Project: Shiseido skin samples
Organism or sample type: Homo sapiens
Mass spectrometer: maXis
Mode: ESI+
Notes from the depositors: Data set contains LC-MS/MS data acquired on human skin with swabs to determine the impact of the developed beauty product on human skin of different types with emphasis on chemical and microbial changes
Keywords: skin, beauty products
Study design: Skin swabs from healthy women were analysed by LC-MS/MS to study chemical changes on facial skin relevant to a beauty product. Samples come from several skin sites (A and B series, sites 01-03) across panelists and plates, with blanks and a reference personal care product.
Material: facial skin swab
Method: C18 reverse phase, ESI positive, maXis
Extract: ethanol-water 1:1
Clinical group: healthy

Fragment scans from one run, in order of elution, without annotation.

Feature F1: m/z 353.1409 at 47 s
133.0133:3, 156.9709:3, 173.0464:2, 174.0512:3, 189.0403:2, 191.0577:24, 191.1553:3, 209.0695:21, 215.0199:5, 216.0782:3, 219.0532:65, 220.0554:3, 236.7451:2, 237.0618:100, 238.0713:4, 254.7918:2, 257.9697:2, 263.0783:4, 275.0662:3, 296.8630:3, 307.1406:34, 307.1925:3, 307.2192:3, 308.1422:4, 324.9329:2, 333.0201:8, 334.0150:4, 335.3763:3

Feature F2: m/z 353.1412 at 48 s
161.0102:2, 161.9876:2, 169.0394:3, 171.0313:4, 173.0518:6, 177.0220:2, 189.0414:5, 191.0572:23, 192.0555:2, 200.0905:2, 207.0530:2, 209.0673:16, 217.1072:2, 219.0527:49, 219.0807:5, 220.0569:6, 237.0621:100, 238.0664:11, 255.0446:4, 263.0742:2, 267.1101:2, 274.9797:2, 292.9916:2, 307.1431:34, 308.1463:7, 308.9050:2, 333.0208:5, 334.0217:3

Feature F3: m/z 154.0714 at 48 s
87.0284:49, 96.0323:35, 105.0401:100, 114.0438:52, 118.9363:35, 125.0046:29, 125.0619:49, 132.0438:64, 133.0162:79, 133.0500:26, 134.0580:63, 135.9441:23, 136.1048:35, 144.0250:56, 151.0367:30

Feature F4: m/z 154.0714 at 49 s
87.0262:5, 98.9737:2, 105.0379:17, 113.0579:3, 114.0419:8, 115.0080:9, 116.0470:6, 125.0027:3, 131.9725:4, 133.0158:12, 134.0591:14, 134.9870:3, 135.0201:6, 136.1665:3, 137.1216:1, 144.0282:4, 145.9884:4, 151.0243:6, 154.0740:100

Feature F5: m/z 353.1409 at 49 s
96.9957:1, 115.0062:2, 133.0149:2, 171.0371:3, 173.0471:7, 189.0401:3, 191.0569:16, 192.0569:2, 207.0546:4, 209.0676:17, 211.0756:1, 215.0165:1, 219.0516:57, 220.0636:2, 234.9459:1, 237.0628:100, 238.0642:7, 255.0413:2, 273.0615:1, 307.1407:37, 307.2198:1, 308.1435:6, 309.1393:1, 325.1550:1

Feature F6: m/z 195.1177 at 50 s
89.0527:4, 89.0841:8, 107.0668:10, 117.0869:6, 119.0268:8, 133.0857:71, 135.1013:9, 139.0317:11, 147.9857:5, 150.0833:6, 152.1015:8, 176.9776:15, 179.0909:7, 193.0623:6, 195.1216:100

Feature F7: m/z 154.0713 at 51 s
87.0246:2, 96.0327:2, 105.0376:5, 106.9914:2, 114.0431:12, 115.0065:4, 116.0487:4, 117.0901:4, 118.0923:5, 119.0312:2, 129.0249:2, 133.0139:2, 134.0584:15, 136.1046:6, 144.0286:2, 145.9886:2, 148.0295:1, 151.0270:5, 154.0739:100

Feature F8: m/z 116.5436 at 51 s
98.9002:6, 99.0761:22, 105.0376:59, 114.0439:100, 115.0138:14

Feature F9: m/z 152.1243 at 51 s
117.0903:52, 118.0925:5, 125.0539:3, 133.0132:3, 133.0854:2, 134.0576:3, 135.1005:100, 136.1017:5, 152.1266:13

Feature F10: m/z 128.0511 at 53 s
105.0360:36, 114.0439:100, 115.0085:15, 117.0464:14

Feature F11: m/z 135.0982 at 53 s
77.0586:7, 99.0792:6, 113.9607:8, 113.9828:7, 117.0899:100, 118.0915:5, 124.0354:7, 124.9754:12, 126.9663:3, 135.1010:36

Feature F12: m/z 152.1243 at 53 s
105.0362:2, 115.0497:2, 117.0906:46, 118.0954:5, 118.9085:2, 125.0032:2, 133.0233:3, 134.0604:2, 135.1011:100, 136.1036:5, 152.1266:11

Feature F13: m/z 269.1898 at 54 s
77.0589:3, 77.0988:2, 100.0830:3, 101.0542:3, 102.0650:1, 117.0902:25, 134.0284:3, 135.1004:100, 145.0849:3, 146.0949:2, 151.0966:2, 157.0806:3, 167.1768:2, 198.9361:3, 211.0689:3, 225.1095:2, 228.0599:3, 229.0752:3, 241.0520:3, 242.1962:2, 252.9633:4, 260.1095:3, 267.0768:3

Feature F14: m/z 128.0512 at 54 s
96.0350:46, 96.8536:9, 97.0108:8, 99.0801:32, 105.0388:100, 111.0539:27, 114.0404:10, 117.0496:39, 119.0382:36

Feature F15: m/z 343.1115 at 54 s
130.0203:24, 133.0839:15, 151.0269:8, 157.0808:25, 174.8840:9, 191.0569:78, 191.8620:4, 195.0809:14, 206.0865:20, 209.0238:28, 209.0676:46, 211.0245:14, 227.0385:49, 229.0312:58, 234.0970:20, 245.0485:16, 247.0106:6, 247.0445:9, 307.1018:17, 307.1381:100, 308.1398:13, 309.1714:17, 320.9995:13, 325.1110:11, 325.1530:14, 327.2156:16

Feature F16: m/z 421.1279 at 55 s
157.0815:23, 158.1029:7, 171.0282:7, 173.0468:9, 182.9916:5, 189.0334:7, 191.0600:11, 193.0544:25, 207.0556:7, 208.9998:8, 209.0655:9, 211.0651:9, 211.1322:8, 217.1076:6, 228.1152:4, 241.0360:68, 252.9115:9, 259.0466:9, 268.9419:4, 287.0450:33, 287.1136:9, 288.0353:14, 299.0141:8, 305.0523:100, 307.1576:4, 323.1252:4, 337.1859:3, 374.2003:4

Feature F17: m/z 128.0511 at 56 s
105.0384:58, 114.0450:100, 115.0089:21, 117.0461:30, 117.0692:33, 126.0506:31

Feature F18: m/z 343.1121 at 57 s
110.0707:10, 157.0858:18, 189.0469:10, 209.0689:49, 209.0981:11, 227.0325:64, 228.0396:30, 229.0367:13, 245.0361:11, 247.0441:7, 249.0917:4, 258.9207:7, 271.0913:11, 289.0883:5, 296.1235:12, 297.1613:14, 307.1422:100, 307.7951:5, 310.2809:6, 324.1082:5, 329.8916:4

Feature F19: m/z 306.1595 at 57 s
86.0959:4, 112.9892:13, 115.0062:15, 132.0996:15, 147.0774:31, 171.0672:12, 175.0717:100, 189.0414:19, 191.0529:19, 192.0349:15, 193.0510:13, 207.0537:12, 219.1345:22, 223.0714:12, 227.2062:19, 239.0269:13, 245.8942:13, 263.9026:8, 270.1492:9, 279.0356:5, 289.1597:13, 290.0883:10, 306.1614:29

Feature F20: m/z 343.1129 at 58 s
110.1399:3, 115.0080:15, 157.0817:10, 189.0451:17, 191.0606:38, 209.0291:11, 209.0751:5, 227.0342:65, 252.0954:22, 270.1312:12, 307.1497:100, 307.2382:14, 324.1140:21, 327.2013:16, 327.2257:19, 331.9886:19

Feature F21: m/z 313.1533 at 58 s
135.0189:13, 157.0773:11, 175.0788:12, 179.0955:16, 195.0815:6, 208.0250:17, 212.0924:12, 236.1093:8, 283.0949:10, 293.1572:100, 293.2028:14, 294.1527:7, 296.9073:19

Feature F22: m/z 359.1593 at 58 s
157.0810:100, 158.0865:20, 195.0491:17, 212.9979:9, 213.0640:20, 221.0057:22, 223.0443:21, 224.9967:71, 226.0713:53, 226.9899:29, 228.1261:13, 241.0559:31, 241.1025:14, 242.0542:26, 243.0026:19, 246.8997:20, 270.1198:20, 289.1562:16, 291.1370:17, 311.1360:22, 311.2178:19, 313.1491:19, 315.1238:16, 323.1158:9, 328.9882:19, 331.2245:12, 335.9962:16, 354.6972:17

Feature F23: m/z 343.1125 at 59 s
109.0443:21, 157.0819:19, 169.0378:15, 173.0428:17, 191.0580:32, 207.0728:14, 207.1125:19, 209.0225:33, 209.0686:98, 211.0148:16, 212.0894:14, 227.0305:67, 227.0860:14, 229.0321:65, 234.0826:14, 245.0411:31, 299.0735:3, 307.1387:100, 308.1403:14, 309.1389:3, 323.1388:11, 324.1222:16, 327.1556:16, 327.1918:14, 343.1166:88

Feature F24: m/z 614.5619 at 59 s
127.0557:27, 154.0789:33, 155.0839:46, 189.0428:27, 207.0500:38, 297.9528:37, 307.1422:100, 362.8134:4, 379.9078:27, 384.4376:32, 397.0894:21, 432.8374:35, 436.9798:21, 460.0865:21, 466.9572:28, 493.0706:22, 498.1787:42, 515.9525:39, 516.1979:16, 537.0861:37, 545.9562:20, 547.0454:14, 548.0270:54, 556.5356:51, 567.7180:16

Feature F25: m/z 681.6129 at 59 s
115.0137:11, 133.0169:12, 154.0725:85, 171.0350:16, 173.0530:11, 191.0579:13, 209.0653:13, 257.9391:12, 307.1368:52, 328.8382:21, 363.0892:11, 370.8708:12, 403.8280:15, 410.9353:10, 415.9391:12, 428.9029:10, 453.9450:13, 457.9859:10, 542.5723:10, 545.9503:12, 547.5325:100, 548.0267:27, 552.7725:12, 556.5388:32, 569.0079:13, 597.9370:12, 614.5942:17, 677.9698:23

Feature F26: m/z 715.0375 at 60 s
314.8463:18, 368.8774:24, 370.9637:19, 374.8273:18, 375.1182:18, 389.9895:18, 392.8399:47, 393.8298:28, 406.9913:27, 410.0063:25, 410.8473:50, 425.0164:28, 428.8511:47, 429.8487:37, 443.0043:18, 446.8679:22, 463.7712:22, 464.8779:64, 467.9637:19, 482.8833:42, 484.9764:25, 513.9171:21, 580.9603:100, 581.9581:27, 582.9559:27, 584.9511:23, 589.9806:19, 645.2249:28

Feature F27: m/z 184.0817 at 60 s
84.9570:15, 109.0637:23, 122.9699:19, 125.0583:23, 134.0537:7, 134.9412:13, 141.9584:16, 143.9932:14, 148.9769:9, 150.9850:13, 154.0750:23, 156.9702:21, 159.9659:100, 161.9557:12, 162.0078:37, 177.9807:16, 184.0836:16

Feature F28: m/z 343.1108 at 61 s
115.0060:3, 151.0241:15, 156.0874:23, 172.0134:4, 173.0474:16, 189.0433:23, 191.0601:100, 207.0573:13, 209.0273:33, 209.0706:19, 210.0898:14, 227.0343:71, 228.0280:16, 245.0422:32, 305.1256:10, 305.9749:8, 307.0449:12, 307.1011:12, 307.1394:81, 307.2762:5, 307.3364:5, 307.8928:3, 308.1453:9, 310.0351:13, 320.8809:18, 327.2054:15, 341.2657:46, 343.1148:99

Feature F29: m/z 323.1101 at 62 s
168.9263:58, 187.0067:100, 189.0148:62, 197.1249:81, 205.0161:62, 206.0190:49, 207.0109:49, 207.0271:48, 219.0503:48, 223.0797:70, 232.1080:41, 256.9004:65, 278.0770:41, 295.0457:56, 321.1476:98

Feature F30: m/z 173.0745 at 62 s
96.0336:11, 114.0406:15, 133.0143:13, 145.0691:13, 150.0136:22, 154.0738:100, 154.1032:27, 154.1974:2, 156.9720:10

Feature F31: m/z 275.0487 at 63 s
139.0318:5, 148.9846:14, 157.0839:27, 159.9314:4, 199.9985:12, 217.0135:16, 223.0396:16, 234.9544:15, 235.0290:43, 236.0271:15, 237.0367:12, 239.0867:7, 241.0722:23, 255.0505:34, 257.0429:100, 257.2508:11, 259.0482:11, 259.1250:5, 273.0547:15, 273.0852:15, 275.0463:4

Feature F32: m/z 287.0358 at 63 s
84.0841:9, 111.1163:7, 125.0532:2, 130.0804:4, 134.0587:4, 154.0743:100, 156.0943:2, 157.0846:8, 179.0672:4, 191.0882:2, 191.1224:5, 201.9944:1, 241.0029:6, 241.0378:20, 243.1348:22, 250.9119:5, 251.0265:6, 259.0489:9, 269.0414:6, 269.1617:15, 270.0365:5, 285.2732:6

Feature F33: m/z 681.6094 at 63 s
133.0193:10, 154.0737:100, 172.0347:11, 179.1045:12, 303.8399:4, 307.1404:19, 307.2009:7, 321.9275:8, 324.8438:18, 365.1513:11, 454.9532:12, 487.9920:13, 488.1152:10, 499.0062:10, 499.9637:10, 520.9842:6, 546.1649:14, 547.5170:24, 547.6701:14, 548.0344:21, 549.0225:3, 553.7177:14, 555.1180:10, 556.5369:31, 582.8485:7, 614.5977:14, 639.9003:15, 677.9573:14

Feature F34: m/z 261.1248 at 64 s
154.0724:23, 157.0702:19, 171.0516:57, 174.0506:42, 185.9162:34, 189.0363:24, 204.1090:28, 209.0606:15, 219.0550:37, 237.0592:100, 245.1706:36

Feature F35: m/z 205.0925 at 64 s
86.0609:7, 93.0625:6, 139.0509:8, 142.9865:8, 144.0823:7, 146.0558:36, 154.0760:9, 158.9348:5, 159.0599:2, 159.0900:9, 165.0508:5, 184.9595:5, 187.1374:6, 188.0698:100, 189.0400:6, 191.0572:2, 193.0922:5

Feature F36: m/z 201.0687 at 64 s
154.1262:43, 159.9675:41, 174.9869:20, 184.9720:100, 193.0817:25

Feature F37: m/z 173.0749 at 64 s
105.0437:15, 124.9737:9, 125.0525:13, 133.9461:8, 134.0019:7, 134.9628:4, 154.0743:100, 156.9606:7, 164.9557:11, 173.0781:57

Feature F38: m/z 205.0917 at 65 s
114.0573:7, 125.0521:4, 137.1013:3, 144.0783:4, 145.1020:4, 146.0591:24, 159.0972:13, 160.0740:5, 162.0700:5, 170.0546:7, 183.0013:6, 186.0698:2, 188.0706:100, 189.0714:8

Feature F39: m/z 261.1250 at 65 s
151.0252:8, 167.0175:12, 189.0505:19, 209.0665:18, 209.9477:33, 219.0518:64, 221.0905:23, 237.0646:100, 238.0729:24, 238.1500:30, 240.7240:14, 240.7834:9

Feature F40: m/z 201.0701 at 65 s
164.9690:14, 184.9718:21, 186.0185:20, 191.0310:12, 201.0720:100

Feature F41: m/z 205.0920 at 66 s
80.9617:1, 114.0582:3, 117.0533:2, 132.0813:5, 144.0797:3, 146.0580:8, 147.0584:4, 152.9548:2, 159.0923:4, 170.0581:3, 184.9706:1, 187.0659:2, 188.0698:100, 188.1162:4, 188.9639:3, 189.0739:14, 199.9396:1

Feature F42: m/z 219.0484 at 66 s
96.9939:28, 109.1014:32, 115.0079:8, 151.0278:33, 154.0733:32, 157.0813:18, 171.0351:4, 173.0488:28, 176.9761:23, 189.0444:32, 189.0681:31, 191.0618:32, 197.0115:15, 207.0506:27, 208.1070:13, 209.0657:69, 217.0738:25, 217.0990:17, 219.0519:100

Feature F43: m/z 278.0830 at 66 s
116.0681:21, 191.0547:39, 207.0518:54, 219.0522:85, 234.0803:33, 235.0511:25, 235.9521:20, 236.0260:20, 237.0199:21, 237.0656:100, 238.0676:21, 248.9334:12, 251.0767:24, 276.1848:27

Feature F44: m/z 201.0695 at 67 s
94.8989:2, 98.9368:9, 98.9717:10, 118.9635:4, 121.0706:9, 184.9709:4, 185.8916:3, 192.0907:13, 195.0928:11, 201.0723:100

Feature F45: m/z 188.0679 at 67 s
118.0547:27, 126.0897:22, 144.0742:14, 146.0606:100, 147.0668:23, 152.1191:17, 152.9524:26, 170.9601:8, 188.0695:70

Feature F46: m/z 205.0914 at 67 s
89.0407:2, 114.0540:3, 118.0646:2, 132.0832:2, 133.9777:2, 139.0558:2, 146.0591:13, 147.0630:2, 159.0928:3, 179.0677:2, 185.9554:2, 185.9901:2, 188.0184:2, 188.0692:100, 189.0728:8, 205.0950:22

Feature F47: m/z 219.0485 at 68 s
114.0431:50, 129.0158:71, 133.0214:54, 151.0226:88, 154.0717:60, 159.1056:40, 189.0335:26, 191.0446:55, 194.9402:47, 194.9906:33, 207.0518:100, 209.0620:84, 210.0717:64, 217.1187:38

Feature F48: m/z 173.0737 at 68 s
135.9584:18, 138.9636:28, 154.0752:100, 156.9590:24

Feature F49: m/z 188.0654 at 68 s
120.9788:26, 145.0506:17, 146.0610:33, 170.9678:100

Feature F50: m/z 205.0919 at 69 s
114.0539:3, 118.0645:2, 132.0771:2, 132.1089:1, 142.0639:3, 143.0868:3, 144.0770:1, 145.0173:2, 146.0595:13, 147.0623:4, 159.0611:2, 160.0749:1, 162.0806:2, 167.9255:3, 170.0597:1, 176.9596:2, 186.9720:3, 187.0558:2, 188.0686:100, 188.9744:2, 189.0742:15, 193.8262:1, 205.0947:24

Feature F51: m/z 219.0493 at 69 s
112.9921:34, 124.0385:22, 149.0130:34, 154.0771:66, 158.0848:22, 167.0386:34, 171.0306:22, 176.1102:34, 189.0521:32, 191.0592:54, 191.9382:35, 207.0556:22, 209.0678:100, 217.1332:15, 219.0492:69
